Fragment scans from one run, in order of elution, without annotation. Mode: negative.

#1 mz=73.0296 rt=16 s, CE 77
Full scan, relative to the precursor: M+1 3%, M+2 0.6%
58.004: 5
73.030: 1000

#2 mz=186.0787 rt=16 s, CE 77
44.270: 854
47.624: 834
51.693: 812
54.284: 1000
76.582: 772
115.489: 723
144.058: 840
186.081: 992

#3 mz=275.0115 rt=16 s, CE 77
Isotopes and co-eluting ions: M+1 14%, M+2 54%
79.155: 29
106.041: 1000
120.873: 30
238.350: 29
275.013: 115

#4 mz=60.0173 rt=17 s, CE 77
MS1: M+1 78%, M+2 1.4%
59.985: 37
60.017: 1000

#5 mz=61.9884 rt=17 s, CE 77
45.994: 83
61.988: 1000

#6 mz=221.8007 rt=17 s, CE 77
61.989: 48
123.902: 1000
132.868: 27
159.887: 33
221.801: 128

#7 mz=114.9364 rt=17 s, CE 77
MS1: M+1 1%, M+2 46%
59.014: 16
71.051: 25
73.041: 68
97.932: 19
114.936: 1000

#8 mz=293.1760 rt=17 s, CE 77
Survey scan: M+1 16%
71.014: 61
96.961: 53
106.041: 120
114.937: 37
123.902: 37
172.937: 25
192.116: 64
193.161: 29
194.974: 197
214.916: 28
220.147: 574
220.813: 28
221.155: 1000
229.981: 29
236.106: 659
236.134: 52
274.883: 78
281.133: 25
293.178: 51

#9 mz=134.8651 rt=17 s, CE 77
65.015: 10
82.041: 8
93.046: 8
99.926: 12
117.047: 7
134.866: 1000

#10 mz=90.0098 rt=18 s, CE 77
50.508: 44
69.931: 48
90.010: 1000

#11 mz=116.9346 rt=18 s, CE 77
52.929: 49
90.010: 376
99.926: 899
116.936: 1000

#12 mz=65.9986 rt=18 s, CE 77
41.402: 36
46.897: 47
55.693: 43
65.999: 1000

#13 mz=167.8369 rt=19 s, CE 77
132.868: 1000
167.837: 106

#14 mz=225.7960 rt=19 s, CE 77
123.902: 257
125.900: 1000
127.897: 279
134.911: 23
225.797: 192

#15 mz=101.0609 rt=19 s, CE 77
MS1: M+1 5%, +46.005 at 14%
100.905: 45
100.933: 38
101.000: 37
101.061: 1000

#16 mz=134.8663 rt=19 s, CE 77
99.927: 7
105.882: 7
134.866: 1000

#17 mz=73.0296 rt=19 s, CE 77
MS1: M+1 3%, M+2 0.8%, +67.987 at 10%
73.030: 1000

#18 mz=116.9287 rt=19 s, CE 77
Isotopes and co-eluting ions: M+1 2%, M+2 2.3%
90.010: 179
99.926: 490
116.929: 1000

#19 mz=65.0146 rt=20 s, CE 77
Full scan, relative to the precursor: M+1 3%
64.007: 25
65.015: 1000

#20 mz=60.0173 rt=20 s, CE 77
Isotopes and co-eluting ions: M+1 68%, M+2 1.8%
59.985: 48
60.017: 1000

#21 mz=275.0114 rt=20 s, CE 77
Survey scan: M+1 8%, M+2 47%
59.120: 38
65.015: 57
75.424: 34
77.829: 35
106.041: 1000
254.633: 42
275.012: 106

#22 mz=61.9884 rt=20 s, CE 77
45.993: 89
61.988: 1000

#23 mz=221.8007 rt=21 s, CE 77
61.988: 30
123.902: 1000
159.887: 27
221.801: 126

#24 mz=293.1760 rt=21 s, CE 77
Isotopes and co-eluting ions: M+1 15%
71.014: 58
96.961: 36
106.041: 95
123.902: 33
126.008: 30
192.116: 53
193.161: 41
194.973: 147
220.147: 510
221.155: 1000
221.183: 36
236.106: 610
268.935: 29
274.883: 108

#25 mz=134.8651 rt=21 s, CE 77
41.999: 8
65.998: 7
82.041: 8
88.048: 7
92.026: 8
99.926: 13
134.866: 1000

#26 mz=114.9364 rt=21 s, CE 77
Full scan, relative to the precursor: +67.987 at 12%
73.041: 93
114.936: 1000

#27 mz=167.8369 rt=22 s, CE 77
132.868: 1000
167.837: 166

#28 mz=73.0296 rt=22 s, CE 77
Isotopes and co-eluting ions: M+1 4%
57.026: 7
73.030: 1000

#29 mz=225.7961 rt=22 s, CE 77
123.902: 239
125.900: 1000
127.898: 257
193.118: 21
225.797: 176

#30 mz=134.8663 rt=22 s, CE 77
65.014: 7
94.899: 6
99.926: 10
134.866: 1000

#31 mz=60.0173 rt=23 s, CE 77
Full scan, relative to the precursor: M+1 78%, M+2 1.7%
59.985: 51
60.017: 1000

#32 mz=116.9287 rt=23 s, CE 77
64.915: 25
65.015: 40
90.010: 279
99.926: 471
116.928: 1000

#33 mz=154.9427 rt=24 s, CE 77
66.010: 1000
76.970: 124

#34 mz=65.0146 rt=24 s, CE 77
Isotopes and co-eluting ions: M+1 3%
64.007: 31
65.015: 1000

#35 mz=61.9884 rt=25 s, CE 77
45.994: 87
61.988: 1000

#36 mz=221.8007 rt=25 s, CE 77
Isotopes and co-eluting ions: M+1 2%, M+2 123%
61.988: 55
123.902: 1000
159.887: 62
221.801: 136

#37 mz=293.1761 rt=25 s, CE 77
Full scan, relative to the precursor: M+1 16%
71.014: 68
78.965: 32
96.960: 43
106.041: 152
123.903: 65
192.116: 106
194.974: 141
220.147: 540
221.155: 1000
236.105: 578
274.882: 79

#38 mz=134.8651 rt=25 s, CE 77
65.999: 11
83.108: 8
90.935: 7
99.926: 11
134.866: 1000

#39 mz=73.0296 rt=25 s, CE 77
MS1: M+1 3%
72.993: 6
73.030: 1000

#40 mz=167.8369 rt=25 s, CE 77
132.868: 1000
167.837: 111

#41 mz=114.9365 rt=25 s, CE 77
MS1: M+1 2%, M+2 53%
41.999: 15
42.034: 10
71.050: 15
73.041: 68
114.936: 1000

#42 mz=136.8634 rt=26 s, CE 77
59.014: 88
83.014: 128
92.977: 63
94.981: 30
136.863: 1000

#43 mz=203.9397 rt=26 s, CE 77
100.981: 38
106.041: 797
114.936: 1000
202.007: 45
203.940: 94

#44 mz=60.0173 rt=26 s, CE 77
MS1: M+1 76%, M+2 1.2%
59.985: 45
60.017: 1000

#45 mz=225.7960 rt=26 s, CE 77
95.103: 23
123.902: 243
125.900: 1000
127.897: 257
225.796: 271

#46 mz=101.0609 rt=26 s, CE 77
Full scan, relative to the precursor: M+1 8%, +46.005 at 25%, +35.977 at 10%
67.030: 38
101.061: 1000

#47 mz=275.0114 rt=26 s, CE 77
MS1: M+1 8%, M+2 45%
51.381: 42
52.078: 44
59.326: 46
79.040: 41
106.041: 1000
138.211: 43
146.621: 50

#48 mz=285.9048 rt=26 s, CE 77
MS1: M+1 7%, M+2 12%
66.010: 357
92.110: 179
106.041: 1000
114.937: 401
116.935: 355
185.817: 182
194.974: 834
196.973: 857
239.276: 187

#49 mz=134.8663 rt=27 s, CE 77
40.019: 7
65.015: 8
65.999: 8
134.866: 1000

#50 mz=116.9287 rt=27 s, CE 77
42.945: 29
65.014: 35
90.010: 214
92.951: 32
99.926: 598
100.049: 28
116.929: 1000

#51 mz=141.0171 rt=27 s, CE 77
53.065: 37
59.014: 1000
114.010: 107
121.145: 38

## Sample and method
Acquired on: Thermo Orbitrap Exploris 240
Run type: blank
This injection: material: Bacterial cells
Data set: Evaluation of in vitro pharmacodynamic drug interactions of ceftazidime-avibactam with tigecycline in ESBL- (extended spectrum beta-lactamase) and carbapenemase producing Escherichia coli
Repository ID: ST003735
